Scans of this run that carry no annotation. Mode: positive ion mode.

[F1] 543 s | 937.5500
Peak m/z,I(rel)
251.125,48
265.137,17
377.193,16
378.201,16
395.024,21
470.096,19
621.222,27
647.274,15
665.322,18
677.346,16
693.340,20
695.299,16
705.336,15
706.344,20
733.412,15
751.363,43
765.573,20
767.428,16
779.416,24
805.399,27
807.411,71
808.375,16
808.419,59
809.428,23
842.483,16
879.475,39
880.507,17
881.482,55
882.496,29
903.114,15
935.401,25
935.455,22
935.531,571
935.632,25
935.709,23
937.550,999

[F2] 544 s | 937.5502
Peak m/z,I(rel)
152.081,15
251.122,11
265.138,9
365.191,8
377.192,8
395.027,21
414.048,12
639.219,9
677.283,21
678.271,11
695.290,18
705.349,15
723.354,9
751.345,33
752.337,11
752.371,14
769.365,8
779.421,20
805.418,8
807.418,46
808.416,26
809.416,9
824.565,9
825.451,12
842.509,19
844.579,8
879.481,11
880.464,13
881.491,50
882.480,11
933.670,11
934.617,10
934.691,10
935.433,9
935.535,288
937.552,999

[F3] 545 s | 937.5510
Peak m/z,I(rel)
99.082,9
251.127,27
252.130,9
321.028,9
322.029,9
395.021,23
396.026,11
412.833,11
470.094,11
621.224,12
649.272,10
677.270,28
678.287,13
695.295,18
705.348,11
751.347,47
752.354,15
779.408,15
780.442,10
806.417,10
807.409,63
808.347,11
808.417,27
825.424,19
826.418,11
842.505,10
879.469,28
881.487,86
882.488,48
883.489,14
933.580,10
933.704,13
935.537,191
935.621,14
935.700,13
937.550,999

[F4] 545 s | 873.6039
Peak m/z,I(rel)
81.032,13
99.070,13
115.072,17
117.090,56
127.904,13
157.121,14
175.129,21
233.177,18
273.192,20
291.221,14
302.713,13
331.209,17
389.249,18
533.252,15
561.364,15
563.366,14
621.418,26
679.453,32
735.479,18
737.510,20
738.514,14
795.547,20
851.563,15
853.594,20
863.120,29
863.616,14
869.587,13
869.658,28
870.110,16
870.150,18
870.620,52
871.041,34
871.129,173
871.627,246
872.012,15
873.602,999

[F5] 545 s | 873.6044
Peak m/z,I(rel)
99.078,13
101.095,10
115.073,21
117.089,58
157.101,17
175.127,24
206.132,13
215.143,10
233.172,27
234.180,11
244.165,36
273.189,22
302.211,10
389.247,28
445.270,10
447.294,11
505.347,24
531.404,10
563.390,14
564.376,14
621.429,32
679.468,25
680.468,15
681.469,10
737.506,11
795.543,22
853.579,24
863.124,10
869.639,12
870.119,19
870.580,15
871.128,197
871.455,10
871.624,214
871.951,11
873.604,999

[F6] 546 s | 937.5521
Peak m/z,I(rel)
233.182,10
251.044,10
251.129,15
265.139,11
323.145,10
377.008,9
395.023,33
413.038,21
621.210,10
650.287,10
677.278,14
678.274,13
695.284,34
695.337,10
696.210,13
705.355,26
733.420,16
751.355,67
752.345,20
753.358,11
773.570,11
779.338,10
779.412,15
780.418,13
807.417,68
808.418,39
826.441,12
836.492,10
842.495,28
870.833,14
881.487,56
882.474,17
933.658,12
935.536,108
935.746,13
937.551,999

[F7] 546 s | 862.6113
Peak m/z,I(rel)
81.029,111
99.079,280
101.094,118
115.076,173
117.090,999
157.123,150
175.132,663
186.124,309
215.143,422
233.174,519
242.180,105
244.165,634
270.705,161
273.190,508
291.214,262
302.211,371
302.709,176
331.228,105
331.735,120
360.252,127
389.254,324
447.292,321
505.341,218
563.381,441
621.416,366
679.462,373
680.460,123
737.502,197
738.517,151
795.540,234
853.576,163
859.082,117
859.579,158
860.559,120
860.598,136
862.620,160

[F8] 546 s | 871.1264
Peak m/z,I(rel)
99.079,116
101.068,78
117.090,180
118.094,64
157.119,70
175.133,180
186.125,80
273.178,69
313.199,74
331.210,53
387.229,51
389.245,105
447.291,106
487.322,52
505.336,120
506.337,48
561.363,70
563.373,157
621.419,126
622.430,52
676.576,61
679.469,129
680.466,107
737.499,131
795.545,99
853.596,82
854.592,59
862.605,50
863.122,50
867.559,49
868.652,129
869.166,144
871.121,999

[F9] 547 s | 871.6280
Peak m/z,I(rel)
81.028,51
99.079,55
101.097,53
115.075,82
117.090,315
157.125,85
175.133,203
233.174,128
234.175,59
244.169,71
271.153,64
313.198,60
387.244,56
389.252,186
447.295,210
505.335,186
506.342,52
561.370,61
563.378,123
621.421,168
622.422,57
679.459,228
680.464,65
737.501,136
795.532,71
853.582,96
862.619,89
868.654,98
869.150,153
869.641,97
871.631,999

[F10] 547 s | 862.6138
Peak m/z,I(rel)
81.033,192
87.043,316
99.080,482
101.094,336
115.075,256
117.090,999
118.094,147
157.109,204
157.116,236
175.133,659
176.136,165
186.123,501
215.146,437
233.175,801
244.165,654
273.186,847
291.217,175
302.208,539
302.709,229
313.199,163
331.227,395
389.252,306
447.289,322
505.331,359
506.334,150
563.377,440
621.418,397
679.459,478
680.482,215
737.508,290
738.507,190
795.543,400
853.581,252
858.576,174
860.637,152
862.610,168

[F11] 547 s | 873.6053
Peak m/z,I(rel)
81.030,10
87.044,10
99.079,10
117.089,29
157.122,14
175.132,29
186.123,11
215.138,9
233.175,18
244.167,10
273.187,13
291.210,8
302.204,13
313.199,11
331.213,12
360.749,7
389.254,15
447.289,10
503.327,8
505.336,30
563.376,28
564.377,10
621.424,33
679.464,22
737.498,15
738.501,9
795.534,9
853.580,11
862.613,11
863.114,14
869.655,11
870.120,17
870.618,29
871.128,225
871.629,218
873.605,999

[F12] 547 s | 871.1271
Peak m/z,I(rel)
87.043,49
101.095,44
117.090,208
175.133,176
233.175,106
244.168,50
273.186,97
313.198,60
371.236,49
389.248,109
390.252,51
447.294,175
448.297,56
505.335,216
561.353,54
563.378,201
593.274,64
621.422,182
622.420,97
679.464,172
680.453,53
737.499,145
738.513,86
795.547,126
796.547,44
853.591,86
863.118,111
868.654,185
869.148,275
871.128,999

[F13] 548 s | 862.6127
Peak m/z,I(rel)
81.029,267
87.042,200
99.079,506
101.095,245
115.074,381
117.089,999
157.122,379
175.133,768
186.125,321
215.146,529
233.174,523
244.165,673
273.187,640
291.215,208
302.207,573
302.709,182
331.226,383
389.252,391
390.257,159
447.295,440
505.339,504
506.341,195
563.377,423
564.379,145
621.419,340
622.422,154
679.461,328
680.463,179
737.503,443
738.508,155
795.547,414
796.546,189
853.585,219
854.594,142
858.579,224
859.078,199

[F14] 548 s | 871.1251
Peak m/z,I(rel)
87.043,56
99.078,89
115.073,84
117.089,202
157.120,72
175.132,169
186.124,78
197.116,42
233.173,135
244.165,102
302.203,51
313.196,70
331.218,83
387.232,45
389.253,137
447.292,201
505.335,231
506.340,47
563.374,186
564.383,56
619.403,47
621.415,195
622.418,79
679.460,177
680.468,77
737.501,187
738.502,66
795.538,153
796.547,59
853.585,144
854.593,71
862.605,50
863.108,66
868.655,180
869.151,127
871.126,999

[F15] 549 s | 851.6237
Peak m/z,I(rel)
87.042,251
99.079,278
101.095,288
108.086,298
115.074,436
117.090,999
118.094,109
137.105,139
157.122,221
159.137,71
166.127,76
175.131,861
176.135,104
195.149,165
204.153,215
205.168,61
215.166,98
233.174,718
234.178,71
262.197,441
271.197,67
291.217,239
291.712,69
307.273,78
320.237,146
347.249,71
349.253,136
367.270,89
378.279,67
407.304,82
425.314,92
483.356,76
541.401,57
807.995,117
849.585,73
850.068,85

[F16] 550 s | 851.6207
Peak m/z,I(rel)
87.043,239
99.079,321
101.095,281
108.084,255
115.074,332
117.089,999
118.094,103
137.105,197
157.120,242
159.135,159
166.126,126
175.132,865
176.136,154
195.148,191
204.155,285
224.174,88
231.158,73
233.175,944
234.179,61
262.195,403
271.703,62
291.217,545
291.721,138
292.219,60
309.224,65
320.237,175
320.737,64
329.246,69
349.255,277
367.269,115
378.278,95
407.302,100
425.309,82
541.397,113
657.476,97
849.591,80

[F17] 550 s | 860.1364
Peak m/z,I(rel)
81.029,284
87.043,220
99.079,343
101.095,340
115.074,307
117.090,999
157.121,342
159.137,164
175.132,703
186.124,451
215.146,616
233.174,401
243.156,141
244.167,390
273.187,749
291.215,183
302.209,482
331.225,384
360.250,221
389.250,397
418.288,203
447.293,521
505.332,517
506.338,183
563.377,576
621.416,534
622.423,200
679.460,524
680.464,209
735.481,145
737.503,343
738.505,201
795.544,434
853.585,249
857.580,203
858.579,807

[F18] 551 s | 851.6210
Peak m/z,I(rel)
87.042,326
99.080,329
101.095,277
108.084,234
115.074,295
117.090,935
137.106,261
157.121,336
159.138,202
166.128,264
173.114,87
175.132,971
176.136,128
195.149,94
204.154,505
224.168,92
231.157,93
233.175,999
262.196,440
271.201,77
291.215,564
291.721,147
309.223,72
320.235,175
320.740,90
329.241,87
349.257,224
367.272,111
378.280,78
407.303,67
425.309,101
541.390,84
599.440,99
715.532,68
808.002,129
849.579,92

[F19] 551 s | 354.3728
Peak m/z,I(rel)
81.066,19
84.118,21
102.094,27
103.074,36
120.070,21
135.117,22
185.879,17
195.062,25
223.221,17
249.225,20
256.214,22
284.300,29
290.732,32
310.306,16
319.297,16
333.238,18
338.261,33
352.223,15
352.296,17
352.360,20
354.374,999

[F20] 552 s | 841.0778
Peak m/z,I(rel)
87.043,635
88.045,78
99.080,56
115.074,60
117.089,94
175.133,150
203.129,72
229.144,79
233.174,50
261.166,64
291.207,45
316.211,58
371.241,52
417.238,78
475.277,45
499.371,54
527.410,47
533.320,58
649.408,45
791.547,86
792.032,70
792.544,49
820.550,256
821.050,231
821.557,111
822.554,55
835.142,46
837.074,83
837.568,98
838.602,182
838.943,50
839.111,147
839.271,45
841.079,999

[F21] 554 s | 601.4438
Peak m/z,I(rel)
83.084,28
87.042,31
95.085,23
101.062,34
161.128,25
167.103,27
188.126,27
203.179,23
233.170,26
261.112,34
261.186,33
279.187,24
279.226,25
291.238,27
295.193,25
315.152,43
316.157,31
317.173,999
318.174,140
319.187,224
320.185,70
321.183,24
323.258,24
389.340,24
411.362,202
412.366,58
487.417,32
503.411,29
505.321,32
583.479,38
585.485,112
586.481,27
598.466,35
599.431,155
599.480,89
601.447,902

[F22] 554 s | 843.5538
Peak m/z,I(rel)
81.030,27
87.042,190
99.080,22
101.094,29
115.074,31
117.088,24
157.123,26
197.116,17
203.126,30
229.146,33
233.172,25
258.163,20
261.173,20
287.187,37
287.690,22
417.243,20
475.281,23
527.411,20
533.327,21
791.520,22
792.032,19
820.553,87
821.055,95
821.556,44
823.538,19
839.567,25
839.626,18
839.930,18
840.612,33
840.890,61
841.081,339
841.449,17
841.583,359
841.679,18
841.912,55
843.557,999

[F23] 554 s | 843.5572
Peak m/z,I(rel)
87.043,234
101.093,28
115.074,47
117.092,90
133.082,19
145.086,31
157.120,23
175.126,29
200.119,38
203.128,25
227.206,35
255.160,18
258.166,52
287.185,24
313.198,19
323.164,18
365.137,20
417.247,36
475.287,23
533.315,23
591.364,23
797.562,28
820.550,113
821.050,92
821.564,45
839.610,45
840.106,36
840.398,19
840.608,35
840.913,41
841.077,356
841.230,34
841.580,478
841.674,47
841.913,52
843.558,999

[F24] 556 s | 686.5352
Peak m/z,I(rel)
81.030,84
117.091,54
135.115,45
145.100,86
146.105,46
147.117,49
149.132,81
173.150,39
175.133,68
199.144,62
213.164,75
214.151,40
215.178,62
227.181,35
243.174,45
245.155,61
297.221,46
309.256,325
310.261,129
319.244,62
337.247,147
338.255,52
355.260,371
356.268,59
357.274,43
401.234,139
403.242,37
412.286,73
413.281,64
430.294,999
431.298,250
432.304,46
611.503,41
683.498,72
684.487,89
686.538,719

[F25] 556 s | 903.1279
Peak m/z,I(rel)
99.077,30
117.088,28
157.119,20
175.132,44
207.131,21
233.176,15
255.159,22
389.255,38
447.306,36
505.330,16
506.332,23
563.376,71
564.376,26
576.384,17
587.568,20
621.411,27
622.419,21
677.432,17
734.539,66
735.534,35
736.540,16
737.508,47
738.501,24
795.533,20
853.562,19
899.139,24
899.580,22
899.640,48
899.684,61
900.049,29
900.148,161
900.643,174
901.148,132
901.412,16
901.607,141
903.127,999

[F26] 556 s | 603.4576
Peak m/z,I(rel)
81.028,51
87.043,43
95.088,36
99.075,45
115.079,31
117.087,36
131.082,34
153.127,36
175.133,49
186.122,32
201.167,31
203.141,37
215.149,44
233.172,39
243.205,31
273.180,31
280.200,42
317.170,55
319.188,999
320.192,254
325.196,37
331.224,51
351.233,36
365.141,86
389.340,34
467.316,40
487.421,57
559.470,34
585.479,104
585.517,59
586.489,35
587.507,72
589.480,34
600.481,32
601.447,314
603.454,842

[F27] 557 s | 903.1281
Peak m/z,I(rel)
87.043,18
99.079,14
117.088,24
157.123,17
175.132,21
186.125,27
244.166,12
291.217,13
302.204,11
313.193,11
331.230,10
389.246,13
429.287,11
447.284,14
561.370,11
563.376,20
587.549,12
621.425,16
679.460,36
734.530,28
735.514,15
737.501,24
738.509,19
795.550,23
892.148,13
898.684,17
899.596,16
899.660,29
899.942,11
900.044,12
900.152,191
900.648,209
900.989,11
901.149,155
901.621,195
903.125,999

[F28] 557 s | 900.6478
Peak m/z,I(rel)
81.030,83
99.079,153
115.073,61
117.090,282
157.121,123
175.133,231
233.169,66
244.169,73
273.164,67
273.185,88
302.212,73
302.715,78
313.202,61
331.233,60
389.251,116
447.293,79
487.322,72
505.335,240
563.378,111
564.387,64
621.425,101
679.462,195
680.458,61
734.527,130
735.487,64
735.542,59
737.499,82
795.536,107
796.545,102
853.593,104
854.590,74
897.673,209
898.169,123
898.668,116
899.143,196
900.650,999

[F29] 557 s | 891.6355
Peak m/z,I(rel)
81.029,271
87.041,151
99.079,259
101.097,408
115.074,277
117.090,999
118.092,184
157.121,290
159.139,150
175.131,668
186.121,274
215.145,387
233.174,630
244.164,398
264.271,160
273.184,345
302.202,226
313.198,214
331.225,290
387.232,129
389.248,181
445.275,135
447.297,305
447.806,145
503.319,126
505.334,153
563.373,420
621.417,248
679.465,227
735.487,151
737.501,227
738.510,133
887.590,165
888.109,254
888.597,217
889.649,316

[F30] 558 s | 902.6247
Peak m/z,I(rel)
81.029,11
99.079,14
101.095,11
117.090,47
157.119,12
175.133,29
176.135,9
186.126,9
233.177,23
244.165,13
273.191,11
302.206,20
331.210,14
389.258,10
447.287,19
505.344,14
563.373,23
619.410,9
621.415,24
622.421,11
677.459,12
679.455,25
737.499,18
795.546,26
796.544,12
853.585,10
854.593,11
891.630,12
898.665,17
899.134,25
899.640,40
899.940,16
900.148,248
900.516,10
900.653,235
902.626,999

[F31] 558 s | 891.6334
Peak m/z,I(rel)
81.030,194
99.079,380
101.095,261
115.075,531
117.090,999
157.123,176
175.133,873
185.115,124
186.125,428
215.146,435
233.174,527
244.166,504
272.177,127
273.185,354
291.215,220
299.729,131
301.201,123
302.205,244
302.710,126
331.226,211
360.253,301
389.257,270
447.294,331
505.336,385
506.335,136
561.360,208
563.376,281
621.421,393
679.457,261
737.502,249
795.544,273
796.547,145
887.610,182
888.110,282
888.604,267
889.657,276

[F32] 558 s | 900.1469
Peak m/z,I(rel)
87.043,111
101.094,93
115.073,94
117.089,189
157.102,59
175.133,210
186.124,61
215.145,73
233.175,151
273.186,88
331.218,86
389.250,83
447.297,84
448.297,70
503.328,66
505.340,227
563.381,327
619.406,75
621.418,206
677.436,59
679.457,123
680.457,91
734.543,83
735.531,73
737.496,160
738.502,59
795.556,187
796.554,108
853.585,108
854.592,81
891.655,70
897.555,62
897.672,112
898.174,235
900.150,999

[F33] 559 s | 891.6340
Peak m/z,I(rel)
81.030,149
87.042,277
99.079,268
101.094,354
115.075,325
117.090,999
157.120,265
159.136,183
175.132,723
186.124,276
215.144,455
233.174,667
244.166,679
273.186,425
291.217,144
302.208,314
302.709,250
331.224,204
360.249,302
389.256,195
418.290,124
429.285,109
447.294,262
476.330,136
505.332,236
563.380,203
621.422,286
679.458,259
737.504,185
738.508,141
795.552,173
853.582,125
887.602,182
888.107,328
888.608,200
889.659,349

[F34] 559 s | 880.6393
Peak m/z,I(rel)
87.043,166
97.101,55
99.079,263
101.067,57
101.095,164
108.086,163
115.073,223
117.090,999
118.095,95
137.103,59
157.121,219
159.141,66
175.132,729
176.136,76
204.156,137
215.161,65
233.173,652
262.194,172
287.181,66
291.185,57
291.219,311
291.717,70
292.207,56
320.241,74
349.258,74
378.279,67
407.296,113
425.319,69
441.261,57
465.336,98
877.663,62
878.116,72
878.615,102
878.648,126
879.112,116
880.638,193

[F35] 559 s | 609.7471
Peak m/z,I(rel)
81.029,39
99.080,43
117.088,50
133.063,43
157.109,27
175.132,59
186.123,122
233.176,27
247.829,82
255.160,33
267.181,28
267.252,42
267.812,27
273.182,37
285.839,26
294.238,56
306.200,39
380.237,33
389.254,61
409.267,41
439.295,33
501.465,52
505.329,40
588.501,31
590.522,27
606.437,30
607.418,34
609.746,999

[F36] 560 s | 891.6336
Peak m/z,I(rel)
81.029,150
87.042,227
99.080,316
101.095,488
115.073,282
117.090,999
157.122,350
159.136,182
175.133,811
176.137,172
186.126,504
215.145,430
233.175,454
244.166,689
272.178,182
273.189,552
291.216,229
302.207,474
302.711,196
331.229,329
360.250,157
389.254,258
447.302,226
505.339,272
563.382,161
621.419,244
679.458,357
737.499,226
738.509,130
795.542,255
853.583,236
887.599,211
888.107,476
888.602,216
889.666,332
891.646,137

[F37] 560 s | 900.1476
Peak m/z,I(rel)
115.073,63
117.090,218
157.123,61
159.135,48
175.132,155
186.125,74
215.152,56
233.173,78
244.165,43
273.181,71
313.199,74
389.254,131
447.292,137
448.304,66
503.316,45
505.335,191
561.363,43
563.379,239
564.376,72
619.403,63
621.418,277
622.430,68
679.461,226
680.460,67
737.505,161
738.506,81
793.529,53
795.549,184
796.550,51
853.593,131
854.593,46
891.629,57
892.637,55
897.669,153
898.174,124
900.146,999

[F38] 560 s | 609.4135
Peak m/z,I(rel)
81.031,53
99.080,41
108.084,32
115.075,31
117.089,46
157.122,53
186.121,92
197.109,34
233.174,50
237.219,33
244.163,50
266.251,76
267.174,61
291.217,31
294.245,32
302.210,49
312.250,35
313.201,52
363.922,31
369.282,43
380.244,41
387.230,32
389.251,41
447.296,51
501.472,43
505.345,61
561.367,42
563.365,59
564.385,34
589.490,33
606.525,40
607.471,58
607.530,35
609.413,999

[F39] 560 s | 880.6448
Peak m/z,I(rel)
87.042,292
99.079,351
101.094,399
108.084,171
115.074,320
117.089,942
118.092,96
137.108,199
157.121,325
159.137,184
166.125,130
173.116,60
175.132,999
176.133,60
195.149,130
204.154,300
229.140,75
231.154,62
233.174,754
234.180,106
258.159,72
262.197,436
291.216,490
291.719,176
320.236,118
320.741,115
329.242,77
349.264,260
349.764,63
367.269,111
407.303,130
483.350,125
542.399,58
657.479,60
877.644,62
878.622,71

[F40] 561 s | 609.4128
Peak m/z,I(rel)
99.079,41
115.073,33
157.102,48
186.122,84
215.138,37
244.168,36
255.151,29
267.174,27
273.189,49
294.246,27
305.204,26
331.209,29
331.242,24
369.277,23
371.243,35
380.238,25
389.246,61
409.280,30
438.293,23
447.295,42
466.296,24
467.306,42
501.468,31
505.333,49
563.378,42
607.444,26
607.473,33
609.413,999

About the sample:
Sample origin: Homo sapiens
MS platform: maXis
Preparation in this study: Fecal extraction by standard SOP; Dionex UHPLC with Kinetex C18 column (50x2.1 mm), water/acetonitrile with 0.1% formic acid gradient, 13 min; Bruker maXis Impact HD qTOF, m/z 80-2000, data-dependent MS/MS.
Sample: material: feces
Dataset: Danone fermentation study
MassIVE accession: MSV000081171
